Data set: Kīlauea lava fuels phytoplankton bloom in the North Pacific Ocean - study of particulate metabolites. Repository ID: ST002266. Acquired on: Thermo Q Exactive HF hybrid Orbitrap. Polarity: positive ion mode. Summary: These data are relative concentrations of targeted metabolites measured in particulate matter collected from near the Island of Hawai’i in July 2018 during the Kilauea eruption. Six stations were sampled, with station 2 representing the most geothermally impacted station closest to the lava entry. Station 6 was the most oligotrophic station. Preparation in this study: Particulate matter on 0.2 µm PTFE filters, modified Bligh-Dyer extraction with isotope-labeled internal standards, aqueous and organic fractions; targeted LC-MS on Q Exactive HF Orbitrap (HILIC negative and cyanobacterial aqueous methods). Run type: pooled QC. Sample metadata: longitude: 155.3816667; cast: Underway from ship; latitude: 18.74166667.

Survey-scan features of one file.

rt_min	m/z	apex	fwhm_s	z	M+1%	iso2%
1.94	249.1849	3.4e4	52	-	-	-
1.95	144.0808	6.5e4	3	-	-	-
1.95	159.0917	5.8e4	3	-	-	-
1.95	132.0809	4.3e4	3	-	-	-
1.95	289.0495	3.4e4	2	-	-	-
1.95	146.0600	1.0e5	3	-	-	-
1.95	227.0791	6.8e4	2	-	-	-
1.95	130.0653	5.0e4	5	-	-	-
1.95	222.6282	4.5e4	8	-	-	-
1.98	99.0141	9.0e4	2	-	-	-
1.99	236.9386	3.2e4	30	-	-	-
2.00	246.1700	3.1e4	5	-	-	-
2.01	141.9835	1.0e5	4	-	-	-
2.01	171.1014	3.8e4	4	-	-	-
2.02	213.2836	3.6e4	17	-	-	-
2.02	214.8999	3.5e4	17	-	-	-
2.02	99.0140	7.9e4	4	-	-	-
2.02	214.1155	3.8e4	11	-	-	-
2.03	156.9906	2.5e5	169	-	-	-
2.05	121.0286	3.4e4	8	-	-	-
2.06	168.0957	1.5e5	3	-	-	-
2.06	150.0852	1.2e5	3	-	-	-
2.06	141.9835	8.0e4	2	-	-	-
2.06	167.0338	4.7e4	3	-	-	-
2.09	327.2013	1.5e5	4	1	15	-
2.09	216.0956	1.2e5	10	-	-	-
2.09	141.9835	8.4e4	4	-	-	-
2.09	99.0141	8.4e4	4	-	-	-
2.09	111.5222	5.8e4	10	-	-	-
2.10	344.2279	7.3e5	3	1	15	-
2.10	372.2593	9.1e4	4	-	-	-
2.10	349.1833	7.7e4	3	-	-	-
2.10	157.0859	5.6e4	5	-	-	-
2.10	171.1015	4.3e4	5	-	-	-
2.10	302.2073	3.4e4	3	-	-	-
2.11	222.6297	4.2e4	5	-	-	-
2.12	240.0543	3.3e4	2	-	-	-
2.12	298.0969	2.2e5	3	1	13	-
2.12	314.0917	1.1e5	3	1	26	-
2.14	99.0141	8.6e4	1	-	-	-
2.14	111.5218	4.8e4	2	-	-	-
2.15	214.0641	3.6e4	4	-	-	-
2.15	263.1425	3.4e4	3	-	-	-
2.15	261.1268	5.2e4	3	-	-	-
2.15	245.1861	3.4e4	3	-	-	-
2.16	99.0141	7.8e4	3	-	-	-
2.16	171.1015	4.3e4	6	-	-	-
2.17	141.9835	8.6e4	3	-	-	-
2.17	181.9882	5.2e4	139	-	-	-
2.18	358.2072	5.4e4	4	-	-	-
2.18	157.0859	5.0e4	2	-	-	-
2.20	227.1753	2.4e5	4	1	15	-
2.20	141.9835	8.9e4	1	-	-	-
2.20	229.0723	4.6e4	134	-	-	-
2.21	99.0141	1.0e5	9	-	-	-
2.21	111.5220	5.5e4	4	-	-	-
2.21	98.0140	5.0e4	9	-	-	-
2.21	284.1492	6.7e4	3	-	-	-
2.21	186.1853	4.5e4	26	-	-	-
2.21	237.0006	3.4e4	23	-	-	-
2.22	231.1162	6.3e5	68	1	11	-
2.22	176.5537	5.0e5	22	-	-	-
2.22	219.0474	5.0e5	153	-	-	-
2.22	259.1475	4.9e5	69	1	14	-
2.22	130.0080	4.5e5	228	-	-	-
2.22	215.0895	3.2e5	26	-	-	-
2.22	196.0479	2.1e5	16	-	-	-
2.22	168.5649	7.2e4	13	-	-	-
2.22	228.1051	7.0e4	33	-	-	-
2.22	316.0526	6.7e4	27	-	-	-
2.22	159.0110	6.0e4	32	-	-	-
2.22	148.1120	5.9e4	7	-	-	-
2.22	319.0536	5.8e4	12	-	-	-
2.22	222.6282	5.8e4	16	-	-	-
2.22	391.0304	5.2e4	24	-	-	-
2.22	228.2322	4.7e4	7	-	-	-
2.22	274.1219	4.3e4	20	-	-	-
2.22	279.0303	4.1e4	13	-	-	-
2.22	252.0455	3.8e4	5	-	-	-
2.22	184.4855	3.4e4	19	-	-	-
2.22	274.0896	3.2e4	5	-	-	-
2.22	177.5516	3.2e4	10	-	-	-
2.23	188.5634	2.0e5	11	-	-	-
2.23	180.0729	1.9e5	13	-	-	-
2.23	354.0331	1.2e5	13	-	-	-
2.23	141.9835	8.2e4	2	-	-	-
2.23	165.0458	4.4e4	17	-	-	-
2.23	111.5219	4.0e4	2	-	-	-
2.23	187.1263	3.9e4	6	-	-	-
2.23	197.0480	3.8e4	5	-	-	-
2.23	97.0401	3.4e4	96	-	-	-
2.23	198.1853	3.5e4	10	-	-	-
2.24	255.0110	1.2e5	22	-	-	-
2.24	265.1546	5.0e4	3	-	-	-
2.24	315.0953	3.7e4	10	-	-	-
2.24	184.5399	9.1e4	5	-	-	-
2.24	222.6297	4.8e4	2	-	-	-
2.24	171.1013	4.1e4	1	-	-	-
2.24	109.0420	3.7e4	19	-	-	-
2.25	215.0867	1.5e5	27	-	-	-
